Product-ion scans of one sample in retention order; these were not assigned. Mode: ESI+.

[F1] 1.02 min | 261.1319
MZ 110.856 INT 8
MZ 131.974 INT 6
MZ 132.999 INT 6
MZ 151.014 INT 11
MZ 160.206 INT 10
MZ 190.984 INT 9
MZ 198.901 INT 9
MZ 208.109 INT 15
MZ 210.920 INT 9
MZ 232.970 INT 7
MZ 243.897 INT 6
MZ 244.167 INT 8
MZ 261.132 INT 100

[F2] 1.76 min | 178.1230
MZ 84.960 INT 18
MZ 119.049 INT 44
MZ 122.105 INT 5
MZ 131.006 INT 7
MZ 149.011 INT 7
MZ 150.013 INT 5
MZ 158.976 INT 5
MZ 166.989 INT 6
MZ 167.021 INT 7
MZ 169.008 INT 6
MZ 178.124 INT 100

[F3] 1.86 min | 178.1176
MZ 91.054 INT 27
MZ 112.993 INT 22
MZ 119.049 INT 100
MZ 131.072 INT 21
MZ 135.962 INT 20
MZ 138.034 INT 15
MZ 149.011 INT 51
MZ 151.053 INT 29
MZ 162.970 INT 17
MZ 167.001 INT 19
MZ 172.947 INT 15

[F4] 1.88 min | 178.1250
MZ 84.961 INT 3
MZ 91.053 INT 6
MZ 116.983 INT 3
MZ 119.048 INT 16
MZ 126.976 INT 3
MZ 131.974 INT 6
MZ 136.942 INT 2
MZ 140.981 INT 2
MZ 145.017 INT 2
MZ 149.992 INT 2
MZ 155.972 INT 4
MZ 167.015 INT 2
MZ 178.123 INT 100

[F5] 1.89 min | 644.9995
MZ 91.038 INT 59
MZ 142.998 INT 64
MZ 305.351 INT 69
MZ 329.012 INT 62
MZ 330.930 INT 46
MZ 352.847 INT 46
MZ 356.925 INT 46
MZ 390.928 INT 64
MZ 397.939 INT 62
MZ 427.097 INT 54
MZ 442.990 INT 56
MZ 464.166 INT 69
MZ 496.502 INT 82
MZ 514.901 INT 100
MZ 534.921 INT 46
MZ 535.232 INT 74
MZ 535.259 INT 64
MZ 538.801 INT 74
MZ 548.870 INT 46
MZ 549.348 INT 46
MZ 602.017 INT 67
MZ 625.337 INT 87

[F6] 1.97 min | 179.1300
MZ 91.053 INT 40
MZ 119.050 INT 100
MZ 120.050 INT 18
MZ 136.927 INT 18
MZ 144.981 INT 30
MZ 145.025 INT 22
MZ 154.955 INT 17
MZ 155.951 INT 20
MZ 161.013 INT 16
MZ 177.125 INT 14
MZ 179.126 INT 83

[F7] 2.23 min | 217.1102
MZ 112.977 INT 100
MZ 114.906 INT 67
MZ 173.078 INT 85
MZ 173.098 INT 74
MZ 176.934 INT 93
MZ 188.026 INT 78
MZ 192.907 INT 85
MZ 195.027 INT 100
MZ 203.973 INT 63

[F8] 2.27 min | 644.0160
MZ 209.915 INT 9
MZ 266.938 INT 7
MZ 310.858 INT 9
MZ 329.956 INT 7
MZ 339.941 INT 6
MZ 340.861 INT 6
MZ 360.834 INT 6
MZ 394.974 INT 10
MZ 458.877 INT 6
MZ 480.060 INT 10
MZ 510.394 INT 6
MZ 543.899 INT 6
MZ 554.893 INT 10
MZ 582.006 INT 8
MZ 584.840 INT 6
MZ 585.854 INT 7
MZ 587.461 INT 6
MZ 602.013 INT 7
MZ 603.034 INT 7
MZ 640.991 INT 9
MZ 641.216 INT 7
MZ 644.011 INT 100

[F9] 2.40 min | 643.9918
MZ 223.931 INT 44
MZ 240.835 INT 65
MZ 331.218 INT 70
MZ 374.966 INT 51
MZ 392.074 INT 86
MZ 435.755 INT 58
MZ 488.001 INT 56
MZ 492.800 INT 44
MZ 510.988 INT 49
MZ 514.899 INT 58
MZ 543.768 INT 47
MZ 567.857 INT 51
MZ 568.549 INT 77
MZ 572.167 INT 51
MZ 574.114 INT 44
MZ 590.934 INT 53
MZ 596.804 INT 47
MZ 602.874 INT 42
MZ 603.032 INT 40
MZ 614.788 INT 58
MZ 627.096 INT 42
MZ 641.016 INT 100

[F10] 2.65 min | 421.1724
MZ 137.004 INT 7
MZ 149.892 INT 6
MZ 228.214 INT 5
MZ 232.935 INT 4
MZ 235.098 INT 9
MZ 248.910 INT 6
MZ 293.986 INT 5
MZ 309.950 INT 6
MZ 317.892 INT 6
MZ 319.191 INT 7
MZ 326.178 INT 5
MZ 341.106 INT 5
MZ 345.083 INT 8
MZ 355.194 INT 6
MZ 357.402 INT 5
MZ 358.000 INT 5
MZ 363.157 INT 11
MZ 398.190 INT 6
MZ 398.226 INT 5
MZ 398.846 INT 6
MZ 401.915 INT 11
MZ 421.169 INT 100

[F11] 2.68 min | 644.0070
MZ 275.059 INT 10
MZ 293.043 INT 7
MZ 296.932 INT 9
MZ 329.000 INT 7
MZ 374.031 INT 7
MZ 393.963 INT 6
MZ 425.953 INT 10
MZ 441.976 INT 13
MZ 446.879 INT 11
MZ 453.087 INT 6
MZ 478.017 INT 5
MZ 539.499 INT 7
MZ 543.629 INT 7
MZ 550.003 INT 6
MZ 561.920 INT 7
MZ 564.058 INT 8
MZ 580.972 INT 5
MZ 582.010 INT 8
MZ 602.028 INT 6
MZ 613.426 INT 10
MZ 642.016 INT 7
MZ 644.013 INT 100

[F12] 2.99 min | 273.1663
MZ 83.049 INT 7
MZ 84.960 INT 8
MZ 117.996 INT 7
MZ 161.097 INT 8
MZ 178.009 INT 10
MZ 190.040 INT 11
MZ 230.139 INT 9
MZ 232.956 INT 7
MZ 251.080 INT 6
MZ 252.858 INT 6
MZ 252.961 INT 7
MZ 261.041 INT 10
MZ 262.978 INT 7
MZ 263.162 INT 10
MZ 267.911 INT 7
MZ 273.164 INT 100

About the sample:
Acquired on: maXis
Study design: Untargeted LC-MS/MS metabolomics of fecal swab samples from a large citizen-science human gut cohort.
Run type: blank
Title: AmericanGut3K dataset
